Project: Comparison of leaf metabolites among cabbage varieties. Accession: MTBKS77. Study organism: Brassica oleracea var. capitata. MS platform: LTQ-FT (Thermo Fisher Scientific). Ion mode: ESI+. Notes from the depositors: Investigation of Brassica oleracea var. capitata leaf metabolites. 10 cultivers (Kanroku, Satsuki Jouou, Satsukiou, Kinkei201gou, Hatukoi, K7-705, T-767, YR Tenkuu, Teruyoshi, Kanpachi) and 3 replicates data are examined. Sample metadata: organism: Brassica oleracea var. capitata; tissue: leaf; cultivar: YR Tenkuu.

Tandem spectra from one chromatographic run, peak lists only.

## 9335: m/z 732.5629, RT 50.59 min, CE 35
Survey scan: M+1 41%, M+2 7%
Product m/z, int
552.407, 9
570.378, 100

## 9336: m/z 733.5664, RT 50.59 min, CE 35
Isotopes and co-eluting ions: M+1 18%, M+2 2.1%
Product m/z, int
553.370, 8
570.509, 23
571.487, 100
715.205, 7

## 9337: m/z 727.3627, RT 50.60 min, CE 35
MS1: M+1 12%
Product m/z, int
248.942, 38
331.091, 36
403.236, 54
469.679, 49
498.125, 33
545.347, 30
556.469, 52
608.539, 57
620.869, 39
622.398, 34
641.666, 30
708.157, 97
708.994, 58
709.702, 100

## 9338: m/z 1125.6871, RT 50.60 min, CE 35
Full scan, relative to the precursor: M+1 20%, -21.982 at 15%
Product m/z, int
995.597, 6
996.592, 6
1066.097, 18
1066.790, 100
1067.665, 81
1106.585, 25
1107.645, 25

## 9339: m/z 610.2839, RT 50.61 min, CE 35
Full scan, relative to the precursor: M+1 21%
Product m/z, int
195.117, 14
236.214, 7
365.284, 11
366.315, 4
368.294, 9
397.247, 94
398.308, 27
436.177, 12
448.184, 100
449.222, 24
577.231, 20
578.370, 10

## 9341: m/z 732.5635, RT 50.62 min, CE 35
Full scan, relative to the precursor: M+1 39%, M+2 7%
Product m/z, int
552.429, 10
570.364, 100

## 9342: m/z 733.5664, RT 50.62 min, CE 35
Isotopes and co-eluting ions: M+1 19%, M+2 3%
Product m/z, int
553.451, 10
570.754, 33
571.390, 100
715.550, 6

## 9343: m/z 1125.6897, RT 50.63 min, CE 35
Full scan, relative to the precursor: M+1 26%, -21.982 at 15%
Product m/z, int
995.607, 7
996.630, 5
1066.559, 100
1067.625, 82
1106.642, 21
1107.750, 24

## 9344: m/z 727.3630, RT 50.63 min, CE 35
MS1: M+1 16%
Product m/z, int
460.444, 24
472.475, 29
485.427, 13
495.338, 28
515.503, 28
612.393, 20
615.807, 36
628.063, 14
641.296, 26
664.426, 14
666.585, 39
681.598, 100
691.409, 49
708.988, 38

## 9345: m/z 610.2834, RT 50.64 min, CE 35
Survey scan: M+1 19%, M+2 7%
Product m/z, int
195.091, 16
236.185, 7
365.255, 11
366.287, 5
368.214, 11
397.236, 100
398.213, 29
436.127, 15
448.208, 100
449.286, 28
577.257, 22
578.288, 9

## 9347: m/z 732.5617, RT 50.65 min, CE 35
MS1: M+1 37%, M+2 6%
Product m/z, int
552.503, 10
570.338, 100

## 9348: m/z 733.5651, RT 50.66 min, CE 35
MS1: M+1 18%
Product m/z, int
553.361, 12
570.539, 31
571.389, 100
715.517, 14

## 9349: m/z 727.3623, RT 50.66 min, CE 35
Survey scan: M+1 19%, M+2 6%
Product m/z, int
354.330, 27
375.363, 24
401.058, 44
410.466, 39
432.886, 17
460.486, 20
552.402, 31
614.394, 46
627.718, 43
630.927, 44
668.942, 51
681.622, 100
708.357, 84
709.023, 66

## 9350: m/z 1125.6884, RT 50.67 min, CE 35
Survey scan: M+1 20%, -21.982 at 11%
Product m/z, int
995.729, 6
996.618, 7
1039.701, 4
1066.074, 17
1066.799, 85
1067.701, 100
1097.631, 4
1106.624, 19
1107.643, 32

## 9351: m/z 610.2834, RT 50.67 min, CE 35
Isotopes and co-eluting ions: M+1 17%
Product m/z, int
195.088, 14
236.181, 7
365.244, 12
366.233, 5
368.153, 10
397.246, 92
398.233, 30
436.127, 16
448.245, 100
449.328, 27
577.310, 22
578.350, 11

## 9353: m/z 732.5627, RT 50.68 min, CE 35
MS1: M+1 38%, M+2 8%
Product m/z, int
552.567, 8
570.341, 100

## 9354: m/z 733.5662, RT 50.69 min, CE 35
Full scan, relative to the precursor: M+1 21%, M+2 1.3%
Product m/z, int
552.844, 6
553.573, 7
571.227, 100
645.512, 4

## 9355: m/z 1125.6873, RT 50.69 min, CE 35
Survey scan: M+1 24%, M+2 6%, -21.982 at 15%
Product m/z, int
995.734, 4
996.606, 6
1039.628, 4
1065.901, 7
1066.670, 49
1067.607, 100
1106.634, 10
1107.678, 30

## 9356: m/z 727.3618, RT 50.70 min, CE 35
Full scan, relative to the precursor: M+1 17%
Product m/z, int
447.275, 54
514.510, 28
579.673, 29
607.719, 38
614.507, 33
615.517, 31
638.775, 93
655.378, 31
681.722, 100
683.412, 56
685.455, 29
694.640, 41
699.724, 35
709.303, 65

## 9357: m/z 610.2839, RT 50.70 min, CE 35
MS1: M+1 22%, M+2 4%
Product m/z, int
195.125, 15
236.164, 8
365.272, 12
366.201, 4
368.216, 11
397.209, 100
398.244, 25
436.213, 13
448.216, 99
449.307, 21
577.266, 24
578.337, 7

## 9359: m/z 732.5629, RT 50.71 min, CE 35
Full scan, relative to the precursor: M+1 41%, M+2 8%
Product m/z, int
552.505, 8
570.392, 100

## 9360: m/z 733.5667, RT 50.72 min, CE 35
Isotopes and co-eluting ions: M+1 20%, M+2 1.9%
Product m/z, int
454.756, 6
521.452, 9
552.491, 5
553.493, 12
570.440, 33
571.405, 100
619.284, 5
621.432, 5
635.217, 5
697.397, 5
705.198, 5
715.581, 17
716.186, 10
716.817, 8

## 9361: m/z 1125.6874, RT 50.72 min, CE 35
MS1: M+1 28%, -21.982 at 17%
Product m/z, int
995.757, 5
996.622, 6
1066.576, 54
1067.604, 100
1106.616, 13
1107.703, 26

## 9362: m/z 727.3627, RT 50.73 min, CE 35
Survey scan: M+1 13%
Product m/z, int
372.187, 38
427.343, 38
429.269, 44
474.137, 40
484.970, 38
546.390, 25
549.110, 67
613.514, 31
614.910, 67
667.267, 26
681.726, 29
707.588, 32
708.728, 100
711.403, 60

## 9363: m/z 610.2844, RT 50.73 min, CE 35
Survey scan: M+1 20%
Product m/z, int
195.197, 15
236.144, 7
365.247, 11
368.273, 7
397.236, 99
398.247, 24
436.159, 14
448.210, 100
449.208, 25
577.284, 21
578.261, 9

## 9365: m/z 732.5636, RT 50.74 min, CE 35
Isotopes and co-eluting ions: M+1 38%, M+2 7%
Product m/z, int
552.496, 7
570.332, 100

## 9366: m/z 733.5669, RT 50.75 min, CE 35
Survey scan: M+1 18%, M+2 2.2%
Product m/z, int
235.153, 5
455.199, 4
521.455, 5
553.496, 9
570.887, 40
571.537, 100
612.289, 4

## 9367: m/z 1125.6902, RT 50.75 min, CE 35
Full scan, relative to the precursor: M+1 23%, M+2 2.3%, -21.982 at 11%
Product m/z, int
995.653, 6
1066.652, 100
1067.621, 51
1106.638, 23
1107.690, 14

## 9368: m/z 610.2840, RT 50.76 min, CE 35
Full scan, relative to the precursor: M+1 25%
Product m/z, int
195.053, 14
236.280, 7
365.255, 11
366.194, 5
368.092, 11
397.274, 95
398.267, 26
436.155, 12
448.216, 100
449.233, 25
577.292, 19
578.355, 7

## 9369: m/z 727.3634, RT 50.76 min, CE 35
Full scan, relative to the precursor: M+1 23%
Product m/z, int
345.394, 35
426.199, 58
457.177, 63
459.246, 49
573.222, 35
610.371, 42
614.313, 50
615.890, 69
670.223, 46
682.080, 100
690.641, 71
708.691, 50
709.517, 48
711.912, 48

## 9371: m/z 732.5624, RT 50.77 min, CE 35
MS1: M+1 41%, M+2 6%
Product m/z, int
552.328, 7
570.345, 100

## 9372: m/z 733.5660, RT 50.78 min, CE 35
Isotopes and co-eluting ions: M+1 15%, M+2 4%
Product m/z, int
520.461, 5
521.327, 7
570.752, 23
571.512, 100
715.355, 12

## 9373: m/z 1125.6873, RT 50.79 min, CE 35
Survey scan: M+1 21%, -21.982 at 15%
Product m/z, int
995.660, 7
996.601, 5
1065.668, 7
1066.644, 100
1067.629, 67
1106.660, 25
1107.655, 18

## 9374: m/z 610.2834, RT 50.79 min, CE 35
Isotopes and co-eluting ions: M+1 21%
Product m/z, int
195.138, 15
236.219, 8
365.231, 13
366.242, 6
368.203, 11
397.263, 97
398.361, 30
436.164, 13
448.197, 100
449.214, 26
577.289, 21
578.339, 9

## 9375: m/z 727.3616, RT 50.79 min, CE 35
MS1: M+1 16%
Product m/z, int
389.322, 32
471.337, 27
472.383, 26
524.183, 29
614.179, 26
615.900, 45
621.302, 55
639.413, 31
641.582, 41
681.843, 100
689.933, 55
708.680, 56
709.443, 31
711.454, 43

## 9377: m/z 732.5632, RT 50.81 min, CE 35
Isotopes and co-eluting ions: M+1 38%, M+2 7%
Product m/z, int
552.500, 8
570.352, 100

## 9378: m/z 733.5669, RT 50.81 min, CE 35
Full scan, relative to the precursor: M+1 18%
Product m/z, int
521.369, 10
552.604, 5
570.369, 16
571.484, 100
621.155, 7
715.404, 16

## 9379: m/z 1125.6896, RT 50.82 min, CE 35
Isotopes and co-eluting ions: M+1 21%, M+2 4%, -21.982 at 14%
Product m/z, int
996.654, 6
1065.971, 6
1066.765, 47
1067.632, 100
1097.655, 4
1106.663, 8
1107.674, 28

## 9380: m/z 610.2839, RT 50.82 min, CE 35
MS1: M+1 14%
Product m/z, int
195.057, 17
236.251, 7
365.245, 11
366.274, 5
368.107, 11
397.253, 92
398.247, 29
436.073, 16
448.195, 100
449.328, 28
577.309, 24
578.314, 10
592.225, 4

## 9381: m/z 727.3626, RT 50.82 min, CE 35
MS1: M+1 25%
Product m/z, int
338.342, 60
379.426, 30
569.554, 48
597.319, 47
613.429, 66
614.659, 73
615.437, 100
645.521, 49
669.203, 45
671.320, 51
681.817, 92
684.073, 47
708.823, 95
709.735, 47

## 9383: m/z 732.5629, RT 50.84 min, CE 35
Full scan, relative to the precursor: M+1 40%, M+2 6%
Product m/z, int
552.422, 12
570.389, 100
714.356, 5

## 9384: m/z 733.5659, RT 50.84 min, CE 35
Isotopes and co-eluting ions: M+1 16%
Product m/z, int
353.073, 5
553.436, 4
562.132, 5
570.496, 19
571.486, 100
673.246, 6
715.483, 6

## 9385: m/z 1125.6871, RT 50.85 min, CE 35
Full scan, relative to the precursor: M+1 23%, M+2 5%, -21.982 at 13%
Product m/z, int
995.517, 4
996.662, 7
1066.495, 48
1067.591, 100
1097.739, 4
1106.855, 11
1107.678, 26

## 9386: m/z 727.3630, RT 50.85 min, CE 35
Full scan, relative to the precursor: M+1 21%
Product m/z, int
322.984, 56
425.699, 91
558.218, 33
610.285, 100
614.089, 43
614.861, 47
615.704, 48
627.453, 34
628.989, 88
641.554, 45
681.652, 75
694.571, 47
708.685, 96
709.583, 88

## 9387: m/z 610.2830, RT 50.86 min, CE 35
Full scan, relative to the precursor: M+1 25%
Product m/z, int
195.110, 17
236.125, 7
365.247, 12
366.188, 5
368.218, 12
397.222, 100
398.265, 31
436.146, 14
437.244, 4
448.204, 99
449.294, 27
577.237, 24
578.272, 9

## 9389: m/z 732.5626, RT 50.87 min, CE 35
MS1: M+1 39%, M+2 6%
Product m/z, int
552.466, 8
570.429, 100
714.477, 5

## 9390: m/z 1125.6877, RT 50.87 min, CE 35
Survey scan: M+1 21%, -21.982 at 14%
Product m/z, int
995.604, 4
996.657, 5
1066.611, 57
1067.606, 100
1106.627, 11
1107.668, 27

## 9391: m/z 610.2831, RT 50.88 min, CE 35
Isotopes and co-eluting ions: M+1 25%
Product m/z, int
195.111, 14
236.153, 7
365.212, 11
366.242, 4
368.170, 11
397.228, 97
398.202, 24
436.207, 13
448.254, 100
449.190, 26
577.296, 24
578.330, 8
591.295, 4

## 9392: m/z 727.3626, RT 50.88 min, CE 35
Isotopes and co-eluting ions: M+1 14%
Product m/z, int
317.304, 16
373.288, 18
470.335, 18
472.226, 16
489.440, 21
509.476, 22
527.511, 28
614.527, 22
619.415, 29
664.047, 19
681.529, 100
708.561, 54
709.552, 77
717.725, 34

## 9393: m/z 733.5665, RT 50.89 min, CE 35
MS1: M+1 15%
Product m/z, int
507.477, 7
553.537, 7
570.350, 22
571.508, 100
612.424, 5
621.954, 5
715.950, 7

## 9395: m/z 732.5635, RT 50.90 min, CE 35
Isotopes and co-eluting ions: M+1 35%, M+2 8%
Product m/z, int
520.451, 6
552.491, 13
570.360, 100
714.546, 7

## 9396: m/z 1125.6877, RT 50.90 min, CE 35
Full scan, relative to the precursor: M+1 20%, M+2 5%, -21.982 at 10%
Product m/z, int
996.662, 6
1066.595, 50
1067.645, 100
1106.670, 12
1107.695, 24

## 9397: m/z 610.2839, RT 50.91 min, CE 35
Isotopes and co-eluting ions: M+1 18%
Product m/z, int
195.107, 14
236.136, 6
365.187, 11
366.210, 5
368.192, 13
397.234, 100
398.222, 28
436.084, 14
448.207, 95
449.193, 25
577.294, 21
578.278, 8

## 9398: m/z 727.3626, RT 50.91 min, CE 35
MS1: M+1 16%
Product m/z, int
391.298, 24
443.841, 36
470.374, 43
471.198, 18
567.307, 22
597.743, 34
614.644, 22
615.327, 100
641.608, 66
654.536, 40
664.765, 46
681.218, 95
681.832, 90
709.204, 85

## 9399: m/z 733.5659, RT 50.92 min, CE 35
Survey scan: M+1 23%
Product m/z, int
455.367, 10
481.374, 10
508.329, 11
520.551, 14
521.411, 18
522.268, 8
525.478, 8
553.564, 16
570.449, 20
571.380, 100
594.567, 8
612.089, 12
621.615, 17
715.517, 18

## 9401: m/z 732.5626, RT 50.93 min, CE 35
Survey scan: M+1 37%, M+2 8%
Product m/z, int
454.238, 9
519.350, 5
520.311, 9
552.445, 10
570.350, 100
714.867, 7

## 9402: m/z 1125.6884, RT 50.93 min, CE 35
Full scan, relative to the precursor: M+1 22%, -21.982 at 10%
Product m/z, int
995.742, 5
996.616, 6
1066.568, 71
1067.613, 100
1106.609, 15
1107.634, 26

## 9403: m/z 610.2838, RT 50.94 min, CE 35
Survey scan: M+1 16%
Product m/z, int
195.090, 15
236.264, 6
365.213, 11
368.243, 10
397.226, 95
398.249, 27
436.101, 15
448.223, 100
449.207, 29
577.230, 22
578.280, 9

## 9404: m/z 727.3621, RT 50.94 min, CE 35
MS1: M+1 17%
Product m/z, int
305.320, 11
448.435, 10
453.663, 11
503.413, 28
593.410, 10
614.787, 14
615.504, 38
627.431, 16
628.479, 12
662.292, 14
670.296, 14
673.759, 10
681.701, 100
708.627, 26

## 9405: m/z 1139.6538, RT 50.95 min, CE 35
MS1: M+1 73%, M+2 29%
Product m/z, int
1080.983, 9
1081.596, 100
1121.626, 41

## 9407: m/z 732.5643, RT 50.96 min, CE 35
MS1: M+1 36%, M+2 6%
Product m/z, int
453.346, 5
454.267, 6
519.370, 4
520.209, 8
552.527, 6
570.434, 100
620.453, 5
714.461, 9
715.302, 5

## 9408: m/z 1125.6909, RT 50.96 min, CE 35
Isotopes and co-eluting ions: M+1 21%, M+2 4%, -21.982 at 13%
Product m/z, int
995.613, 7
996.594, 6
1066.587, 100
1067.600, 89
1096.679, 4
1106.604, 24
1107.655, 23

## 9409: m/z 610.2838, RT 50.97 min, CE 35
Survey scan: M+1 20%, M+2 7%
Product m/z, int
195.203, 14
236.180, 6
365.228, 12
368.105, 12
397.234, 96
398.237, 28
436.147, 14
448.246, 100
449.205, 23
577.311, 22
578.256, 9

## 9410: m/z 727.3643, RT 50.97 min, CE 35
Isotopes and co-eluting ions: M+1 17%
Product m/z, int
303.203, 62
397.219, 35
449.233, 88
456.695, 36
472.481, 34
499.589, 39
511.253, 34
614.697, 36
615.659, 37
641.549, 63
671.237, 51
681.635, 100
708.599, 79
709.645, 62

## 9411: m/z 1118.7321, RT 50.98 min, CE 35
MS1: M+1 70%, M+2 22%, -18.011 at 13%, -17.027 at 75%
Product m/z, int
488.283, 22
587.178, 29
764.758, 25
799.664, 23
890.864, 47
915.577, 41
916.726, 26
928.686, 17
962.557, 82
1008.508, 74
1067.587, 18
1089.430, 31
1091.375, 100
1101.300, 32

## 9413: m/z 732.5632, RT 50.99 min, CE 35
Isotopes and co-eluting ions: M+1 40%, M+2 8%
Product m/z, int
453.376, 15
454.376, 10
520.375, 8
552.505, 8
570.380, 100
601.778, 5
714.327, 8
715.427, 10

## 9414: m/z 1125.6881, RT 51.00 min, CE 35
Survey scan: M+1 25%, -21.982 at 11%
Product m/z, int
995.675, 6
996.686, 8
1066.150, 21
1066.760, 84
1067.616, 100
1106.621, 23
1107.645, 25

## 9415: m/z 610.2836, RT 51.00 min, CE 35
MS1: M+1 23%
Product m/z, int
195.061, 14
236.260, 8
365.245, 13
366.258, 5
368.162, 10
397.306, 98
398.273, 24
436.160, 12
448.214, 100
449.314, 23
577.270, 21
578.377, 9

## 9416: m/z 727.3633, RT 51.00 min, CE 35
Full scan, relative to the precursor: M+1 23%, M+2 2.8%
Product m/z, int
278.991, 24
414.317, 22
457.257, 41
469.122, 17
503.226, 20
514.170, 23
597.330, 26
613.980, 21
615.547, 37
628.891, 24
641.544, 16
681.756, 100
708.567, 20
709.715, 26

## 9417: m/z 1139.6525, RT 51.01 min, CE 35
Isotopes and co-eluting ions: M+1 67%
Product m/z, int
1010.484, 4
1081.536, 100
1121.616, 40

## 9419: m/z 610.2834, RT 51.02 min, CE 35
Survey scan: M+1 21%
Product m/z, int
195.177, 13
236.178, 8
365.275, 11
366.349, 5
368.220, 10
397.254, 96
398.245, 29
436.215, 13
437.211, 5
448.157, 100
449.276, 34
577.266, 23
578.392, 10
592.233, 4

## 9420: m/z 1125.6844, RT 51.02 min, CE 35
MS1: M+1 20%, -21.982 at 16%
Product m/z, int
995.706, 7
996.613, 6
1065.921, 12
1066.698, 100
1067.645, 100
1106.591, 23
1107.660, 27

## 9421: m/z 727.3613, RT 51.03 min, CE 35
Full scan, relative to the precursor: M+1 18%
Product m/z, int
264.720, 27
422.287, 23
503.354, 23
513.480, 25
530.144, 33
565.506, 35
608.696, 20
614.534, 36
615.552, 38
653.162, 20
672.230, 32
681.558, 100
692.292, 24
708.646, 41

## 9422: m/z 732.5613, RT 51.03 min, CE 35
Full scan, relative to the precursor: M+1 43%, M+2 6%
Product m/z, int
453.237, 10
454.359, 10
552.304, 14
568.753, 6
570.350, 100
622.473, 5
634.633, 4
714.140, 5

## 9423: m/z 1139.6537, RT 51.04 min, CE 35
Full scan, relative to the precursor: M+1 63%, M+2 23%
Product m/z, int
1010.537, 4
1081.559, 100
1121.593, 38

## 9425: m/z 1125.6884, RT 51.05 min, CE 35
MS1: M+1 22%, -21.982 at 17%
Product m/z, int
995.620, 6
996.578, 5
1065.847, 10
1066.647, 100
1067.628, 72
1106.601, 25
1107.657, 20

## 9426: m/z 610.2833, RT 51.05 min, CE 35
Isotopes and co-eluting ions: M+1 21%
Product m/z, int
195.111, 16
236.191, 6
365.227, 11
366.233, 5
368.156, 13
397.291, 96
398.260, 25
436.164, 15
448.239, 100
449.228, 25
577.314, 22
578.295, 10
592.201, 4

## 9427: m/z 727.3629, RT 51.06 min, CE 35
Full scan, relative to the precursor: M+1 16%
Product m/z, int
335.258, 20
397.154, 35
426.196, 21
449.537, 38
495.342, 26
503.272, 29
531.565, 30
597.492, 19
615.463, 60
641.660, 26
663.444, 39
681.675, 60
694.756, 22
708.774, 100

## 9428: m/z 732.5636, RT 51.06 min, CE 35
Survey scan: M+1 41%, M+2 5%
Product m/z, int
520.389, 6
552.557, 13
570.401, 100
612.245, 6
696.382, 5
714.544, 5
715.316, 5

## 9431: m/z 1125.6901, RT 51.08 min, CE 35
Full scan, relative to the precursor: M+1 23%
Product m/z, int
995.585, 8
996.684, 6
1066.151, 22
1066.766, 95
1067.613, 100
1106.670, 25
1107.692, 27

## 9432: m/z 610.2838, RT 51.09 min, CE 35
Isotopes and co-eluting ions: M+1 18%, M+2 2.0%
Product m/z, int
195.120, 16
236.127, 7
365.220, 11
366.249, 5
368.166, 12
397.230, 92
398.286, 29
436.081, 16
448.276, 100
449.241, 30
577.309, 22
578.350, 10

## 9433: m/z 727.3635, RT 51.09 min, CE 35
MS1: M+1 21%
Product m/z, int
438.224, 56
453.664, 62
469.447, 61
475.481, 53
485.350, 70
503.537, 37
564.924, 51
569.497, 30
612.117, 37
613.984, 90
641.598, 36
668.883, 31
690.232, 73
709.199, 100

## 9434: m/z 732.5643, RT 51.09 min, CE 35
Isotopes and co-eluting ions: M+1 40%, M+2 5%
Product m/z, int
503.744, 6
552.596, 9
570.284, 100
570.940, 4
609.700, 5
714.276, 6
714.953, 4

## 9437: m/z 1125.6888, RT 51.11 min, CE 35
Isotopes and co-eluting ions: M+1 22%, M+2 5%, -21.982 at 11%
Product m/z, int
995.663, 6
996.587, 6
1066.583, 100
1067.640, 76
1106.661, 22
1107.658, 19

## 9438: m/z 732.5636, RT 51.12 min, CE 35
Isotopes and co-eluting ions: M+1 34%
Product m/z, int
552.382, 13
570.448, 100
612.309, 5
715.250, 5

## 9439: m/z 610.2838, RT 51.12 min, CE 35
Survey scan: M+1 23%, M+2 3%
Product m/z, int
195.139, 14
236.193, 7
365.239, 10
366.219, 5
368.214, 11
397.235, 93
398.248, 31
436.078, 16
448.204, 100
449.227, 26
577.235, 21
578.335, 9

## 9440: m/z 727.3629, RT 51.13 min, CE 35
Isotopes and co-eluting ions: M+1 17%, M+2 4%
Product m/z, int
365.402, 40
372.224, 34
449.285, 50
471.565, 23
503.486, 40
521.108, 24
615.035, 40
638.598, 32
668.872, 38
681.852, 97
699.254, 23
705.736, 28
708.471, 100
709.800, 56

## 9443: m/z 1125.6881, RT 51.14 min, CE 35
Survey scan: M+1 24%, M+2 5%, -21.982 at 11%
Product m/z, int
995.679, 7
996.720, 7
1066.636, 100
1067.636, 99
1097.640, 4
1106.660, 22
1107.640, 25

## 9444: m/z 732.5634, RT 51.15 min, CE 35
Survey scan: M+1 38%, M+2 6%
Product m/z, int
534.562, 4
552.318, 10
570.445, 100

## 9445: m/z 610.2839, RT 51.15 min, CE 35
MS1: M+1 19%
Product m/z, int
195.192, 16
236.138, 7
365.252, 11
366.282, 6
368.201, 12
369.263, 5
397.295, 99
398.287, 40
436.101, 14
437.284, 5
448.242, 100
449.318, 40
577.265, 26
578.281, 16

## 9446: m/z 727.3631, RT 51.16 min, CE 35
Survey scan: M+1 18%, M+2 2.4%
Product m/z, int
335.115, 13
485.788, 35
499.508, 15
503.553, 16
558.162, 14
577.525, 19
609.415, 17
615.784, 30
640.741, 23
642.820, 13
681.555, 100
695.322, 36
698.449, 31
709.543, 13
